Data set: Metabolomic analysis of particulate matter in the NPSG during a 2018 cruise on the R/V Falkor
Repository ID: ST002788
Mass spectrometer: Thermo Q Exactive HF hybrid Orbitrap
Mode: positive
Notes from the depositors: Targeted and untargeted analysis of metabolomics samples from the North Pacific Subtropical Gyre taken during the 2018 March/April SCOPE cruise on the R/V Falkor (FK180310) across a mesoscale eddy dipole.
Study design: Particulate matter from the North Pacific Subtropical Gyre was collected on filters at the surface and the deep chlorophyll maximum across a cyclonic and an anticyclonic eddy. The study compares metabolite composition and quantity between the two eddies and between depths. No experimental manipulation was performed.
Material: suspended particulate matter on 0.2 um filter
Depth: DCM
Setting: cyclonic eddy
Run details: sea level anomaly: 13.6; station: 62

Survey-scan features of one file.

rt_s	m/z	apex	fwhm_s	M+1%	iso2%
618	181.122	2.0e5	478	-	-
618	362.217	1.6e5	192	-	-
618	357.099	1.3e5	46	-	-
618	232.155	8.4e4	381	-	-
618	346.222	8.1e4	191	-	-
618	297.050	7.3e4	160	-	-
618	161.096	6.3e4	364	-	-
618	338.217	6.2e4	186	-	-
618	374.217	5.7e4	164	-	-
618	172.116	5.1e4	50	-	-
618	241.019	4.2e4	7	-	-
618	404.264	4.1e4	20	-	-
618	231.983	4.0e4	12	-	-
619	157.086	1.6e5	479	-	-
619	131.118	1.3e5	188	-	-
619	364.233	1.2e5	189	-	-
619	288.181	1.0e5	199	-	-
619	160.097	6.3e4	144	-	-
619	335.190	5.4e4	161	-	-
619	172.133	5.1e4	33	-	-
619	331.175	4.5e4	30	-	-
619	237.112	4.1e4	12	-	-
619	139.087	4.1e4	17	-	-
619	118.123	4.0e4	8	-	-
619	318.228	3.9e4	10	-	-
619	225.123	3.6e4	6	-	-
619	97.040	3.4e4	31	-	-
619	249.185	3.3e4	8	-	-
620	239.164	5.8e4	326	-	-
620	183.138	5.7e4	420	-	-
620	238.988	3.9e4	12	-	-
621	186.944	4.2e4	8	-	-
621	97.102	3.4e4	10	-	-
622	275.160	7.2e4	14	-	-
623	246.170	1.2e5	200	-	-
623	316.212	6.8e4	204	-	-
623	275.149	5.2e4	181	-	-
623	111.069	5.1e4	23	-	-
623	161.133	4.6e4	22	-	-
623	163.033	4.2e4	7	-	-
623	244.191	4.0e4	29	-	-
623	243.159	3.8e4	12	-	-
623	123.007	3.7e4	9	-	-
623	147.984	3.6e4	8	-	-
623	197.081	3.5e4	18	-	-
624	213.112	1.3e5	406	-	-
624	348.238	4.6e4	26	-	-
624	262.129	4.6e4	6	-	-
624	336.326	4.0e4	22	-	-
624	138.099	3.9e4	7	-	-
624	272.186	3.8e4	22	-	-
624	214.107	3.7e4	5	-	-
625	137.133	3.7e4	7	-	-
626	88.040	1.5e5	23	-	-
627	106.050	2.9e5	19	-	-
627	145.061	2.7e5	14	-	-
627	167.047	4.2e4	14	-	-
627	325.164	3.3e4	8	-	-
628	149.064	5.1e4	9	-	-
628	240.123	3.1e4	4	-	-
629	337.205	5.1e4	191	-	-
629	318.155	4.9e4	26	-	-
629	114.055	4.1e4	32	-	-
629	196.040	3.5e4	8	-	-
629	120.066	3.4e4	8	-	-
629	85.077	3.3e4	10	-	-
629	140.079	3.2e4	9	-	-
630	221.088	6.7e4	12	-	-
630	237.018	6.5e4	22	-	-
630	198.149	4.4e4	78	-	-
630	210.097	4.4e4	16	-	-
630	107.050	3.9e4	10	-	-
630	362.181	3.7e4	22	-	-
630	238.052	1.7e5	15	26	25
630	326.020	8.5e4	16	-	-
630	177.994	7.5e4	17	-	-
630	162.076	4.9e4	17	-	-
632	179.028	7.1e4	15	-	-
632	214.067	4.6e4	6	-	-
632	117.066	4.2e4	15	-	-
632	222.149	4.1e4	21	-	-
632	126.092	3.7e4	8	-	-
632	317.160	3.5e4	8	-	-
632	87.092	2.0e5	87	-	-
632	266.124	4.7e4	24	-	-
632	343.174	3.6e4	19	-	-
632	289.165	3.6e4	7	-	-
632	220.154	3.6e4	8	-	-
634	124.038	7.1e4	189	-	-
634	64.017	6.0e4	195	-	-
634	450.270	3.6e4	27	-	-
635	247.129	6.6e4	13	-	-
635	416.052	5.4e4	25	-	-
635	330.191	4.3e4	31	-	-
635	101.071	4.0e4	6	-	-
635	283.116	3.7e4	17	-	-
636	96.045	4.8e4	49	-	-
637	375.038	4.4e4	18	-	-
637	295.190	3.9e4	23	-	-
637	280.139	3.4e4	8	-	-
